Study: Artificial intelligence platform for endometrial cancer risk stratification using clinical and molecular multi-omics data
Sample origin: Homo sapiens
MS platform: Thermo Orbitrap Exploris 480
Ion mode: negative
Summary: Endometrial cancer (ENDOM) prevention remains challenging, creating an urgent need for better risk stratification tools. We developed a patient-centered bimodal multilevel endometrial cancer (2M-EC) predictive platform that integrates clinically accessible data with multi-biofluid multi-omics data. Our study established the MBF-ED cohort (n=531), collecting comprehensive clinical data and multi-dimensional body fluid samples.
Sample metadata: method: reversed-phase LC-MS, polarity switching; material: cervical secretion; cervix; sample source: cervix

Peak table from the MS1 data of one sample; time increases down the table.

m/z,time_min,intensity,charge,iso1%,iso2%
486.264,5.75,3.3e5,1,34,-
324.994,5.75,2.8e5,-,-,-
329.190,5.76,1.7e6,1,23,-
211.097,5.76,3.1e5,-,-,-
210.054,5.77,2.9e6,1,14,-
292.056,5.77,1.0e6,-,-,-
115.076,5.77,6.6e5,-,-,-
144.082,5.77,5.2e5,-,-,-
273.049,5.77,4.6e5,-,-,-
246.030,5.77,4.2e5,-,-,-
256.059,5.77,3.8e5,-,-,-
352.078,5.77,3.6e5,-,-,-
112.052,5.77,3.1e5,-,-,-
399.133,5.77,3.0e5,-,-,-
173.118,5.78,2.7e5,-,-,-
404.265,5.80,6.1e5,1,25,-
141.020,5.81,6.8e5,-,-,-
526.350,5.83,3.3e5,-,-,-
226.145,5.84,2.7e5,-,-,-
435.202,5.85,1.1e6,1,25,-
163.040,5.86,2.8e5,-,-,-
159.103,5.87,1.7e6,1,10,-
241.106,5.87,5.4e5,-,-,-
339.229,5.87,4.0e5,1,22,-
244.080,5.87,3.3e5,-,-,-
323.234,5.88,1.2e6,1,19,-
241.051,5.88,7.6e5,1,21,-
383.255,5.88,7.3e5,1,23,-
386.230,5.88,3.4e5,-,-,-
149.061,5.90,1.8e6,1,12,-
223.095,5.90,1.0e6,1,13,-
73.029,5.90,6.2e5,-,-,-
139.113,5.90,2.8e5,-,-,-
101.061,5.91,6.6e5,-,-,-
269.139,5.92,3.9e5,-,-,-
239.078,5.92,3.3e5,-,-,-
341.244,5.92,2.9e5,-,-,-
213.113,5.93,5.9e5,-,-,-
901.255,5.93,3.4e5,-,-,-
383.153,5.96,1.3e6,1,24,-
209.118,5.96,3.3e5,-,-,-
188.952,5.97,3.0e5,-,-,-
341.124,5.97,2.6e5,-,-,-
169.123,5.98,1.1e6,1,9,-
135.045,5.98,8.3e5,-,-,-
187.134,5.98,8.1e5,-,-,-
313.129,5.98,3.2e5,-,-,-
435.253,6.00,9.7e5,1,24,-
633.317,6.01,2.3e6,1,37,-
299.026,6.01,1.5e6,-,-,-
250.143,6.01,5.4e5,-,-,-
300.026,6.01,3.1e5,-,-,-
346.260,6.01,2.9e5,-,-,-
328.249,6.02,2.8e6,1,22,-
637.289,6.02,8.1e5,1,35,-
210.150,6.02,7.3e5,1,17,-
132.923,6.02,7.1e5,-,-,-
404.265,6.02,6.2e5,-,-,-
655.300,6.02,5.0e5,1,30,-
170.119,6.02,4.9e5,-,-,-
200.129,6.02,4.9e5,-,-,-
353.208,6.02,4.0e5,-,-,-
165.056,6.02,3.7e5,-,-,-
350.040,6.02,3.4e5,-,-,-
183.103,6.03,2.4e6,1,9,-
391.245,6.03,9.0e5,1,22,-
364.226,6.03,8.0e5,1,23,29
374.255,6.03,5.5e5,1,22,-
380.221,6.03,2.5e5,-,-,-
74.025,6.04,7.9e5,-,-,-
272.187,6.04,3.3e5,-,-,-
407.240,6.04,2.7e5,-,-,-
89.024,6.05,2.9e6,-,-,-
103.040,6.05,1.0e6,-,-,-
223.110,6.05,8.6e5,-,-,-
344.244,6.06,1.0e6,1,22,-
173.118,6.06,9.6e5,-,-,-
116.080,6.06,6.6e5,-,-,-
435.199,6.06,4.8e5,2,58,-
164.072,6.07,9.5e5,-,-,-
208.061,6.07,8.8e5,1,10,-
101.061,6.07,7.7e5,-,-,-
199.134,6.07,6.9e5,-,-,-
169.016,6.07,5.5e5,-,-,-
234.117,6.07,3.4e5,-,-,-
260.096,6.07,2.6e5,-,-,-
360.196,6.08,1.3e6,1,17,-
157.087,6.08,4.6e5,-,-,-
402.250,6.08,3.9e5,-,-,-
273.066,6.08,3.3e5,-,-,-
200.054,6.08,3.1e5,-,-,-
335.101,6.08,2.9e5,-,-,-
180.031,6.08,2.8e5,-,-,-
201.113,6.09,1.6e6,1,11,-
333.185,6.09,1.4e6,1,18,-
192.067,6.09,1.3e6,1,11,-
387.185,6.09,4.2e5,-,-,-
369.276,6.09,3.5e5,-,-,-
253.107,6.11,6.5e5,-,-,-
125.097,6.11,4.5e5,-,-,-
